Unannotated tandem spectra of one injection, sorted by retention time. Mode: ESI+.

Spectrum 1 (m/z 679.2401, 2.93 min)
Low [≤ 10 %]:
367.138
Mid [10–30 %]:
366.134	338.104
High [> 30 %]:
365.130	337.100

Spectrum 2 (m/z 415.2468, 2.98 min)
Low [≤ 10 %]:
239.122	105.033
Mid [10–30 %]:
177.109	159.062	145.046	123.115
High [> 30 %]:
216.120	202.104	133.084	89.059

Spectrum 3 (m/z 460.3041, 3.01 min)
Low [≤ 10 %]:
458.184
Mid [10–30 %]:
306.091	247.081	213.038	133.084	89.059
High [> 30 %]:
305.086	287.077	249.060	231.050

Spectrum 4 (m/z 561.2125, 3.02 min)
Low [≤ 10 %]:
405.134	389.137	250.065	232.055
Mid [10–30 %]:
388.129	337.098	213.039
High [> 30 %]:
387.126	249.061	231.051

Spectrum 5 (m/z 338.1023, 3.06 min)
Mid [10–30 %]:
267.054	233.063	215.020	197.007	125.096	105.033
High [> 30 %]:
338.104	235.078	219.145	149.053

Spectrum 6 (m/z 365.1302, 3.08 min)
Low [≤ 10 %]:
328.178	285.058
Mid [10–30 %]:
327.173	239.078	221.066	205.080	105.033
High [> 30 %]:
365.130	345.179	223.088

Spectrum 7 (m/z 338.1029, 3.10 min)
Mid [10–30 %]:
321.175	197.008	167.108	147.081
High [> 30 %]:
338.101	235.082	215.018	105.031

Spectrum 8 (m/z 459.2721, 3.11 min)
Low [≤ 10 %]:
175.093	149.059	134.087	131.069	107.068	90.062	87.041
Mid [10–30 %]:
177.109
High [> 30 %]:
133.084	89.059

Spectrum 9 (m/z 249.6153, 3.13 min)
High [> 30 %]:
207.050	204.074	203.066	187.072	170.069	161.060	159.077	157.063	144.053	129.068

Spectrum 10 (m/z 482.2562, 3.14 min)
Low [≤ 10 %]:
303.117	267.153	249.109	219.099	206.086	187.072	175.072
Mid [10–30 %]:
207.097
High [> 30 %]:
482.255	205.083

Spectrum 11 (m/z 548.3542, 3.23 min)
Low [≤ 10 %]:
548.355	339.105	323.140	307.147	177.109	133.084	89.058
Mid [10–30 %]:
338.102	233.075
High [> 30 %]:
337.099

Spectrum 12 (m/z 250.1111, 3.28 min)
High [> 30 %]:
204.074	203.066	187.072	170.069	159.079	157.063	144.055	141.067	129.068	128.060

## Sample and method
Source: Homo sapiens
MS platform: maXis
Preparation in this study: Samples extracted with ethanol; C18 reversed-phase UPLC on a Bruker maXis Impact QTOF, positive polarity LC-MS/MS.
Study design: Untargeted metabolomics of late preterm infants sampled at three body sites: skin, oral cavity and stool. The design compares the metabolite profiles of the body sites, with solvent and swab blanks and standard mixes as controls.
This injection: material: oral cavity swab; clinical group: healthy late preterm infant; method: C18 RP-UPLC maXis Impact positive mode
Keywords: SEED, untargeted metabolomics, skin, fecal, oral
